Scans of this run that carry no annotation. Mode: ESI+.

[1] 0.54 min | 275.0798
# m/z, Relative
100.083, 109
112.077, 174
124.027, 129
128.074, 138
156.985, 121
157.018, 262
159.075, 147
175.027, 806
193.039, 900
194.040, 138
210.032, 179
211.051, 215
230.139, 153
257.070, 512
258.136, 174
259.138, 147
273.178, 165
275.080, 1000

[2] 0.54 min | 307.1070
# m/z, Relative
81.034, 156
85.097, 95
138.086, 90
163.026, 226
172.990, 108
181.036, 241
189.043, 208
193.035, 191
195.058, 90
207.053, 1000
208.058, 138
219.137, 98
225.065, 234
289.092, 244
305.098, 143
305.157, 95
305.176, 141
307.108, 224

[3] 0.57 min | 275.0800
# m/z, Relative
129.970, 66
130.085, 60
143.113, 70
157.018, 89
167.031, 64
175.027, 505
193.038, 561
193.105, 62
196.110, 68
202.130, 58
211.053, 72
227.991, 58
230.092, 64
254.028, 74
257.068, 200
258.040, 54
258.138, 83
275.078, 1000

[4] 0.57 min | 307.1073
# m/z, Relative
134.960, 88
137.014, 78
145.017, 127
163.027, 132
181.037, 301
183.021, 88
189.043, 311
191.002, 135
193.034, 98
205.043, 93
207.053, 1000
225.064, 205
261.030, 83
288.019, 96
289.096, 363
290.098, 238
305.104, 109
307.108, 471

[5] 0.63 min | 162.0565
# m/z, Relative
113.034, 100
120.998, 52
133.054, 71
134.057, 149
134.996, 84
144.043, 71
144.095, 87
147.046, 100
153.020, 71
162.056, 1000

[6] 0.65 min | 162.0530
# m/z, Relative
101.059, 39
116.107, 109
126.961, 41
138.022, 39
144.022, 82
162.056, 1000

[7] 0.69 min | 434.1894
# m/z, Relative
83.083, 55
85.064, 73
112.041, 89
169.096, 148
201.069, 73
208.080, 55
213.126, 67
225.019, 67
234.051, 55
253.138, 56
280.741, 72
317.062, 119
323.155, 102
374.182, 128
388.111, 75
399.175, 58
417.432, 72
434.186, 1000

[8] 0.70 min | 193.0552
# m/z, Relative
87.045, 75
91.021, 419
103.038, 616
105.043, 97
124.074, 86
129.036, 126
133.079, 73
134.062, 81
135.042, 89
139.074, 78
147.001, 62
147.048, 758
148.052, 62
149.048, 62
166.094, 86
169.962, 145
175.041, 126
193.053, 1000

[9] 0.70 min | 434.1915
# m/z, Relative
109.029, 32
121.080, 35
191.039, 32
201.072, 101
209.057, 44
223.972, 35
240.169, 61
249.006, 36
256.028, 39
289.955, 34
323.158, 62
333.057, 47
342.050, 37
374.166, 43
416.185, 49
429.437, 32
432.198, 53
434.187, 1000

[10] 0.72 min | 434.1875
# m/z, Relative
127.086, 90
128.087, 48
139.122, 45
159.050, 47
164.062, 52
169.095, 146
169.988, 47
173.038, 45
182.136, 65
187.012, 52
201.064, 43
213.999, 47
215.082, 47
351.154, 43
393.174, 48
417.139, 55
419.251, 45
434.191, 1000

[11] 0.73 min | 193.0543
# m/z, Relative
85.026, 91
87.071, 42
91.022, 280
103.039, 646
105.934, 41
109.060, 47
112.075, 42
123.969, 54
124.077, 46
142.982, 54
146.993, 44
147.047, 556
156.074, 42
156.970, 36
157.131, 33
164.983, 57
191.111, 57
193.053, 1000

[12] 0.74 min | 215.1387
# m/z, Relative
114.065, 69
116.070, 1000
117.074, 141
119.017, 84
125.968, 92
127.094, 124
141.105, 69
144.105, 98
148.989, 63
167.055, 75
171.034, 107
171.152, 107
172.111, 78
173.992, 75
183.013, 78
196.107, 84
197.096, 84
215.142, 648

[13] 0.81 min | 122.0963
# m/z, Relative
93.064, 49
122.095, 1000

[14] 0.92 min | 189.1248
# m/z, Relative
86.095, 662
122.061, 55
124.041, 101
132.101, 256
135.029, 82
143.117, 1000
144.122, 186
144.962, 52
164.968, 70
167.118, 94

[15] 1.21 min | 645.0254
# m/z, Relative
84.082, 214
212.922, 188
301.065, 273
331.213, 197
345.955, 179
351.023, 214
359.944, 205
399.185, 197
400.790, 256
445.071, 197
466.897, 214
498.996, 214
500.067, 214
534.526, 290
551.193, 197
585.036, 188
642.956, 222
645.018, 1000

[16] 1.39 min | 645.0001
# m/z, Relative
113.919, 468
234.946, 660
245.115, 638
279.130, 553
294.022, 490
405.935, 404
419.157, 404
469.041, 532
512.892, 490
559.163, 936
566.844, 575
579.070, 511
600.911, 490
602.011, 1000
611.311, 468
641.955, 532
642.028, 447
643.250, 511

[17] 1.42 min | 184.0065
# m/z, Relative
97.970, 252
113.933, 81
113.964, 475
115.980, 138
125.105, 81
127.007, 67
135.054, 108
138.093, 81
139.038, 84
140.990, 101
141.957, 242
149.982, 54
155.968, 64
159.968, 1000
160.965, 54
163.035, 108
177.980, 232
179.001, 77

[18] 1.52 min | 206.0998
# m/z, Relative
94.091, 34
118.063, 225
128.953, 33
130.064, 96
132.080, 47
144.080, 169
145.085, 43
146.060, 638
147.059, 34
149.135, 44
159.089, 109
160.098, 54
170.064, 69
177.956, 29
179.004, 36
188.070, 1000
189.078, 207

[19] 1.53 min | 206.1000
# m/z, Relative
117.060, 41
118.066, 85
121.042, 41
132.080, 140
142.067, 135
142.087, 48
143.071, 44
144.044, 55
144.079, 157
146.060, 292
147.062, 53
159.090, 127
160.077, 37
170.059, 67
174.015, 38
186.103, 42
188.070, 1000
189.075, 150

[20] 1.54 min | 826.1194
# m/z, Relative
167.943, 109
188.071, 405
205.097, 346
239.021, 97
347.222, 87
374.002, 97
392.210, 90
438.428, 122
459.039, 93
539.438, 125
540.222, 109
545.230, 203
622.029, 1000
622.096, 103
629.553, 100
671.557, 93
691.156, 109
692.969, 100

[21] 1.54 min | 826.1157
# m/z, Relative
132.084, 72
159.098, 70
185.952, 55
188.072, 160
205.097, 390
244.933, 68
245.936, 64
326.118, 51
351.893, 62
373.956, 55
396.053, 86
525.054, 70
530.036, 60
608.475, 55
622.031, 1000
623.049, 62
641.933, 55
643.998, 55

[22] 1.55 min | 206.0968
# m/z, Relative
83.048, 23
112.109, 20
118.066, 126
130.062, 24
132.082, 37
144.046, 24
144.083, 65
145.091, 33
146.060, 453
159.090, 69
170.063, 60
187.992, 53
188.070, 1000
189.073, 42

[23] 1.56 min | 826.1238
# m/z, Relative
144.083, 64
188.072, 219
189.073, 71
205.103, 202
269.936, 56
336.950, 47
349.967, 49
389.914, 64
512.559, 56
536.548, 51
538.528, 49
540.006, 66
558.018, 56
622.025, 1000
623.031, 266
646.139, 73
715.136, 47
727.786, 62

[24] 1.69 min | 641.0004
# m/z, Relative
175.060, 618
288.847, 941
295.054, 647
327.022, 588
333.056, 824
435.129, 618
444.962, 618
447.929, 618
467.059, 618
516.948, 676
561.036, 618
572.620, 647
572.972, 765
598.562, 706
601.952, 647
602.026, 1000
602.969, 706
603.022, 735

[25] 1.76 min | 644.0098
# m/z, Relative
225.024, 56
274.060, 49
296.962, 38
327.061, 51
393.332, 40
396.180, 49
415.963, 49
444.973, 57
482.041, 41
498.521, 40
502.098, 51
556.986, 59
602.028, 73
603.017, 41
618.588, 48
641.003, 164
641.500, 91
644.015, 1000

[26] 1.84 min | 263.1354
# m/z, Relative
86.030, 21
133.102, 39
261.131, 1000
263.133, 185

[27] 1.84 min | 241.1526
# m/z, Relative
89.059, 1000
90.065, 331
107.067, 103
108.072, 100
109.030, 82
133.084, 181
134.076, 78
134.092, 167
139.150, 100
152.110, 110
177.105, 114
178.113, 199
179.116, 121
196.140, 153
197.017, 93
205.100, 85
222.129, 96
241.154, 313

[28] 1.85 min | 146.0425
# m/z, Relative
87.043, 132
102.973, 95
113.039, 119
116.955, 86
119.085, 78
122.043, 206
126.044, 255
128.065, 107
133.027, 132
135.032, 123
135.053, 86
146.041, 1000

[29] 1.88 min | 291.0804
# m/z, Relative
84.080, 75
105.072, 77
107.088, 75
123.054, 70
132.099, 84
177.050, 82
195.054, 106
196.002, 77
207.053, 79
213.042, 89
221.065, 99
225.047, 67
227.946, 67
249.041, 137
260.015, 72
289.089, 1000
289.125, 118
291.082, 784

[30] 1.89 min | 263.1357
# m/z, Relative
160.074, 21
188.065, 23
216.066, 31
234.077, 60
261.091, 41
261.130, 1000
263.134, 262

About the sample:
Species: Homo sapiens
Acquired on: maXis impact HD
Run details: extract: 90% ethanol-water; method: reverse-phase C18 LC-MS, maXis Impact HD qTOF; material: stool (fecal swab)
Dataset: American Gut Phase 1 - Metabolomics
Keywords: human, stool, fecal, metabolome
MassIVE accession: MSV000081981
